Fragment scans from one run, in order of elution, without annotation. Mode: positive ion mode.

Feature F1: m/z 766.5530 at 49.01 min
184.0088 49
375.3281 5
580.4891 6
583.5399 13
625.7251 52
643.5153 15
661.6718 6
668.6458 7
679.5864 23
680.6146 5
705.7526 5
706.7839 15
707.5435 100
708.6381 18
723.6621 7
730.6494 7
748.6527 32
749.5975 74

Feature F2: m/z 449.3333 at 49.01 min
99.1131 9
100.1114 6
141.0640 38
142.1815 24
143.1886 8
149.0790 7
179.1594 5
289.2478 25
290.2579 50
291.2817 49
309.3248 17
377.2777 5
389.3701 5
392.3855 5
393.3623 8
431.3955 100
432.3780 6
433.2603 8

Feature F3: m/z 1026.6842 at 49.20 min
227.1646 18
387.4075 9
520.7753 36
521.7173 19
522.7385 19
540.7198 9
591.4631 8
834.5331 10
876.7460 46
877.8070 10
898.7019 14
899.8920 10
941.6772 13
966.8026 14
982.9099 12
994.6083 8
1008.9443 100
1009.8525 35

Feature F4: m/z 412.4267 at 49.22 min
123.1169 3
189.2288 3
281.2065 3
300.3475 10
301.2333 31
325.1708 3
338.4002 16
339.4172 4
352.3616 9
354.3422 3
355.3780 4
370.3614 6
377.3559 4
381.4079 4
383.3584 4
384.4749 8
394.3972 100
395.3319 32

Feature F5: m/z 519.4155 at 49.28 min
211.2475 3
281.0976 4
354.4294 2
401.3470 3
407.3990 3
433.7090 3
443.6685 3
455.4583 3
461.5041 13
463.4901 16
472.5378 3
477.4553 4
483.5602 6
487.5613 5
489.8966 3
501.5105 100
502.4834 15
503.2913 6

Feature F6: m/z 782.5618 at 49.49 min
184.0268 100
185.0388 27
186.0274 9
208.0326 2
575.5752 4
597.6486 4
599.5524 5
641.6031 9
695.6320 4
723.5999 29
724.6906 3
764.7463 6

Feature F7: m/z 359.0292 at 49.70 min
187.1190 69
222.0354 77
251.0437 100
260.8786 69
261.9669 64
275.1336 59
275.1479 59
341.3229 80

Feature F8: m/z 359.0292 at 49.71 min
137.1411 8
162.1761 7
165.1029 8
219.2778 15
221.1763 8
225.2635 14
231.2333 11
270.1158 8
271.2260 21
297.2502 10
299.2829 19
303.2274 15
312.7801 11
313.7961 8
322.3680 10
326.8246 19
341.3851 100
342.2802 29

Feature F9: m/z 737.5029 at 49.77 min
146.9815 11
176.2259 3
184.0735 44
185.0775 6
186.0775 3
227.2021 3
246.7181 3
279.8933 3
313.6854 3
354.0183 3
549.3138 5
554.4907 100
605.3784 14
639.4370 11
661.4370 11
678.4846 35
679.3566 3
703.2227 3

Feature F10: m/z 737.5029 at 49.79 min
184.1191 5
551.7451 6
552.6538 36
554.6017 4
591.6355 2
596.5006 14
639.6008 10
661.6035 2
663.4491 2
676.9652 3
677.9508 14
678.5929 100
679.5214 51
691.5939 2
702.6409 3
718.9913 4
719.7590 12
720.6813 7

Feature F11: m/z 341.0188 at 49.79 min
91.0575 8
324.9869 55
325.9868 100
341.0179 59

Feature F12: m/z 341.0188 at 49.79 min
133.0656 7
167.1578 4
174.1012 3
181.1362 7
196.1564 3
242.2543 5
247.2259 3
257.1847 2
265.2719 3
274.2016 2
282.1192 9
285.2477 3
308.2871 3
314.3813 3
324.3025 10
325.0481 35
326.0539 100
327.0683 83

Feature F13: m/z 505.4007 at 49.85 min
282.1424 5
283.1925 13
337.4118 6
373.3866 6
375.2552 5
417.1082 10
429.3944 5
431.3882 5
445.4847 13
447.4650 10
449.2452 6
459.5247 5
469.5635 8
473.5040 6
487.5016 100
488.4410 19
489.3008 6
496.9932 19

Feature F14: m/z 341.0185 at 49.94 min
91.0575 2
310.9694 1
324.9868 36
326.9636 1
341.0179 100

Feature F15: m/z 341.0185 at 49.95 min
97.0932 3
191.0595 3
221.2214 2
227.2070 3
253.2093 3
255.2632 2
277.2867 3
281.2535 5
323.3943 19
325.0549 100
326.0471 19
326.9168 7

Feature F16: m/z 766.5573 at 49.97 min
184.1146 14
579.6781 9
581.6320 8
624.6488 4
625.6111 73
643.5222 3
647.6930 4
661.5358 4
668.7344 4
679.5469 100
680.5861 3
690.7135 4
706.7256 5
707.6779 10
708.6056 9
731.6570 4
748.6349 18
749.7264 38

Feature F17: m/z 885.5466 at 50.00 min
265.0280 3
282.9631 100
283.7751 2
603.5670 47
625.5830 63
643.6313 7
867.7789 2

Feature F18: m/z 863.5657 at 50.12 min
577.6815 15
581.2986 11
603.6218 10
678.0085 9
678.7952 35
727.6146 9
733.4918 7
752.7208 8
778.0609 9
778.7411 100
787.8091 7
803.7695 13
804.7046 11
805.7827 10
831.6378 15
845.7990 42
846.7073 18
855.3253 6

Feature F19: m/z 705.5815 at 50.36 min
184.0702 100
185.0952 26
186.1040 8
686.7104 5
687.6792 12

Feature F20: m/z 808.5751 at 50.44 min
184.0535 100
185.0626 24
186.0593 8
537.4985 9
550.5228 3
606.5894 3
620.7599 2
621.5459 19
623.6144 16
648.5603 4
649.5437 15
650.5507 26
666.5420 10
678.7090 5
694.6296 2
748.9279 3
762.7615 8
790.7572 5

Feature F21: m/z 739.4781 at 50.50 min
91.0544 3
93.0699 4
95.0858 6
107.0854 4
119.0855 5
121.1016 3
135.1166 3
137.1318 3
184.0733 100
185.0774 18
203.1796 6
311.2577 22
312.2617 19
340.3210 6
598.4906 54
608.6702 4
641.4436 5
647.4221 9

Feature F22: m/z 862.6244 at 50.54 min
520.5252 41
538.4605 13
677.6943 5
700.7267 3
730.5363 3
731.6163 9
844.6741 100
845.6259 3

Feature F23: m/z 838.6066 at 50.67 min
651.6797 8
652.6724 12
653.6460 100
654.7095 2
697.6227 35
780.8029 3
820.6957 4

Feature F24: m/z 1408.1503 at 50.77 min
686.7550 3
703.6915 67
704.6870 100
705.6885 54
717.7996 2
718.6973 3
719.7595 2
886.8380 39
887.7990 68
888.7694 42

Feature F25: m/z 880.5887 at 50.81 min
184.0862 100
184.8383 9
311.3639 15
570.4444 13
614.7032 8
623.7351 8
624.6745 19
625.6496 66
697.6511 20
793.6608 66
820.9193 27
821.6542 66
822.7266 30
824.7170 7
845.8292 8
848.7537 22
862.8846 35
871.8604 15

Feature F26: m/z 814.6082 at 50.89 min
184.0236 7
283.3500 2
627.6976 29
628.6592 20
629.6320 100
630.3087 2
673.7156 5
693.9388 3
702.6841 2
703.6606 3
716.5869 4
754.7502 4
755.6696 8
756.6520 4
796.7791 10

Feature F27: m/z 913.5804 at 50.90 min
106.9015 6
171.1175 6
184.0736 36
189.1239 6
213.1639 9
227.1977 5
241.1268 5
283.0195 9
295.2421 15
310.0796 7
313.2522 41
329.2489 7
335.0742 6
341.3044 51
369.2788 100
387.2851 5
653.5514 57
671.5565 6

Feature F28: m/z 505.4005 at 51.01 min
266.2715 5
281.1186 8
282.1747 5
283.1116 7
375.3131 3
403.4448 4
416.1832 4
417.2769 4
445.4010 4
447.2405 15
459.4571 7
463.3888 4
473.4998 10
475.5397 53
476.2754 6
487.5360 100
488.4307 12
497.1345 10

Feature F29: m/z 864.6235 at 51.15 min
106.8996 4
146.9811 10
184.0734 100
185.1116 5
203.9904 4
225.1706 4
267.7199 4
300.0084 4
367.2478 5
378.7047 5
545.5430 5
567.4199 4
582.7698 5
596.4752 11
676.7303 5
785.5726 4
855.6536 4

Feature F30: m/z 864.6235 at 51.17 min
184.1425 5
540.7098 12
603.6912 7
609.6913 5
623.6816 8
662.1601 6
679.6947 100
746.9048 6
777.5673 9
779.7341 39
788.8279 6
804.7062 16
805.5469 9
806.7384 52
828.8635 5
832.7600 12
846.8329 32
847.8527 17

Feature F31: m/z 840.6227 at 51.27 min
184.1243 6
309.3132 4
577.6676 5
627.6978 4
653.6036 14
654.6453 15
655.6726 100
657.6077 4
742.6986 3
753.6613 2
781.5371 32
782.5396 5
822.6866 9
823.7861 4

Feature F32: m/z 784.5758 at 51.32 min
184.0347 100
185.0195 22
186.0859 5
207.9509 19
577.6053 20
599.5840 9
686.6107 15
697.6012 21
724.5950 5
725.5660 4

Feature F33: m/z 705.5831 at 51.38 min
184.0732 100
185.0769 25
186.0776 11

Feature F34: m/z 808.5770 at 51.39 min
184.0299 100
185.0215 27
186.0271 9
227.1828 8
255.2697 2
283.2755 19
537.4884 3
621.5594 5
623.6656 4
649.5270 3
650.6244 9
666.6246 4
721.5016 5
723.6533 3
749.6580 3
762.8062 4

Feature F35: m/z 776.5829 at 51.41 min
184.0573 100
504.5211 2
512.3928 2
577.6748 3
591.6993 19
635.6108 58
717.5571 2
732.8820 3
733.5701 4
758.7042 5

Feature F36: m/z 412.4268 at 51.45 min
240.2360 6
282.2826 6
300.3568 49
301.1660 32
338.3604 7
351.4146 5
353.3544 7
354.4099 10
359.3961 5
366.3916 18
370.3778 14
376.4404 5
382.1476 11
384.3831 11
393.4856 7
394.4393 95
395.3740 100
403.9432 5

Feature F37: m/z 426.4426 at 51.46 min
128.0712 3
134.8404 2
200.0787 2
251.1158 2
324.3628 3
327.0779 2
344.9280 2
366.3723 5
396.4190 10
408.4200 100

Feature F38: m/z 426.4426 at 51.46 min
268.2596 2
272.3411 2
310.3560 2
339.3215 2
353.3419 2
366.4330 3
367.2933 3
380.4396 3
391.4355 2
408.4981 100
409.4287 31
410.4015 2

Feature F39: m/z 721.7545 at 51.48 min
124.9998 3
184.0733 100
185.0770 20
186.0776 14
386.2773 3

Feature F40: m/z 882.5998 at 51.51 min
184.0394 100
184.8350 4
552.3776 7
570.5435 6
603.7568 2
627.6062 9
659.5449 2
794.7134 3
795.6227 43
822.7386 2
824.8115 3
846.6752 2
850.7826 2
863.7988 2
864.8754 13
865.7773 3

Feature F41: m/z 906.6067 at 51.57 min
309.3395 31
310.2557 25
355.1183 31
429.1418 59
430.2821 17
503.2705 15
603.7682 24
639.7155 19
640.6647 77
651.6939 33
720.6392 28
808.6768 17
819.8269 18
846.6991 25
847.7246 39
874.6458 42
888.6904 100
889.7925 25

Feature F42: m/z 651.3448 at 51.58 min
277.2592 9
295.2793 83
322.0053 39
341.2904 3
591.6812 3
594.4080 3
595.4294 7
632.7371 11
633.7727 28
634.3903 100

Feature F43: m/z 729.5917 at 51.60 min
184.0225 86
376.4420 5
545.4895 13
546.5106 8
669.5302 100
670.5194 70
671.5076 4
711.6694 18

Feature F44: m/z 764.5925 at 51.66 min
91.0544 3
93.0699 3
95.0857 7
105.0698 2
107.0855 3
109.1012 4
119.0856 3
121.1012 4
131.0855 3
133.1016 3
135.1168 3
184.0733 100
185.0771 12
337.2733 5
338.2767 4
339.2896 11
340.2929 9
624.5062 29

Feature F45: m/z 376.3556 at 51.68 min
95.0851 5
101.8503 3
102.0735 4
106.9013 4
108.0750 4
109.1012 9
126.8864 4
145.8506 4
161.0959 4
194.9178 4
217.1974 4
302.1852 7
323.7890 5
358.3461 9
376.3561 100

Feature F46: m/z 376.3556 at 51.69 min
113.1137 11
123.1144 8
157.1922 8
183.1829 9
193.2362 6
203.0880 12
209.2546 9
296.3401 6
299.3123 11
313.2068 10
316.2578 22
334.2079 16
341.1544 49
348.3422 12
358.3232 73
359.3326 100
360.2313 7
361.0339 7

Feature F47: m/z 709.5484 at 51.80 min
124.9999 2
184.0733 100
185.0770 36
186.0776 30
187.0812 4

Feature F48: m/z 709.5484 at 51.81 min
184.0422 100
185.0068 43
186.0353 32
186.9889 4
649.7192 2
650.7123 2
663.5928 3
691.6268 9

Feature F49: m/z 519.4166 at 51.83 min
137.1337 3
235.0208 3
379.3300 4
407.2693 3
443.3902 4
457.5488 4
458.9423 4
459.6695 4
461.4643 12
462.3960 3
463.4708 4
483.5634 8
487.4828 8
488.9663 3
489.6886 3
501.5288 100
502.4541 13
503.1901 7

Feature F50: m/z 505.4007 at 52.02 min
193.2328 4
267.3039 7
283.2233 6
361.3279 6
391.3636 5
413.1857 4
417.2292 10
418.4347 4
445.4956 6
447.4139 6
449.4751 18
459.0693 5
473.6820 32
475.5175 43
487.5281 100
488.5103 17
489.2143 5
497.3360 23

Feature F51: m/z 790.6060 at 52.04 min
95.0856 5
109.1013 3
119.0855 2
124.9998 3
131.0855 3
135.1169 2
184.0733 100
185.0768 5
186.0777 2
207.0527 2
605.5435 10
649.5186 24

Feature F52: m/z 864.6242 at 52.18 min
522.7211 9
540.5922 98
598.7953 4
609.6926 2
679.6871 29
702.0947 2
702.8054 11
723.6833 5
732.7006 16
733.6644 100
734.5752 3
777.6285 4
805.4131 4
806.6305 6
832.8152 5
846.8365 8
847.6492 4

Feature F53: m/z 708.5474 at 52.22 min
124.9996 2
184.0732 100
185.0769 27
186.0775 13
309.2789 2

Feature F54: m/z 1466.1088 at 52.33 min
732.7032 82
733.6852 100
734.6570 29
746.6932 12
747.6967 16
748.6890 5
915.7419 3
916.7534 7
917.7845 3
1406.1433 3
1407.3015 4

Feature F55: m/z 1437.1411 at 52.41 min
704.6968 4
705.6974 66
719.7863 4
732.6586 100
733.6322 5
746.7040 9
835.8223 2
915.7146 100
916.6838 6
917.7854 3
1378.3604 2

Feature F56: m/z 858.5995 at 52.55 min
184.0374 100
264.2620 5
516.6931 11
518.6908 3
534.6340 12
546.4959 2
570.5704 2
602.4594 2
603.8070 4
633.5342 4
651.6850 3
673.5924 26
760.6697 3
771.5659 16
798.5647 7
799.6030 8
822.9164 2
840.8182 9

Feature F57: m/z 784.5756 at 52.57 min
184.0471 100
185.0420 32
186.0240 10
208.0312 10
262.0872 3
577.7153 9
599.6309 11
643.7092 5
686.8002 3
697.5940 12
724.6132 4
725.6510 7
766.7480 4
767.5967 2

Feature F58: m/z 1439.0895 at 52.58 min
705.7754 24
706.7037 92
707.6746 53
720.7305 11
721.7913 8
732.6624 99
733.6812 100
734.6886 24
746.7983 13
747.7639 14
748.7339 2
889.7378 5
890.8480 4
915.7554 33
916.7963 50
917.8850 25
1379.2606 3
1380.3661 7

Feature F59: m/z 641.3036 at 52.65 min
249.2535 3
267.2393 61
340.0021 21
622.6869 6
624.2301 100

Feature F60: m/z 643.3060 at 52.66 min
267.2629 37
268.2349 11
269.2478 14
340.0161 6
341.0468 5
342.0229 13
624.6534 7
626.2025 100
626.9562 2

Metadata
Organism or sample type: Homo sapiens
Mass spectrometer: LTQ Orbitrap Velos
Preparation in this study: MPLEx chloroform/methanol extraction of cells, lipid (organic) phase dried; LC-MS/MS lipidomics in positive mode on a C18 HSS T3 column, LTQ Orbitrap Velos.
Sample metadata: time: 12 h; treatment: mock infection (control); method: lipidomics LC-MS/MS, HSST3 column, positive mode; material: primary lung fibroblasts
Study: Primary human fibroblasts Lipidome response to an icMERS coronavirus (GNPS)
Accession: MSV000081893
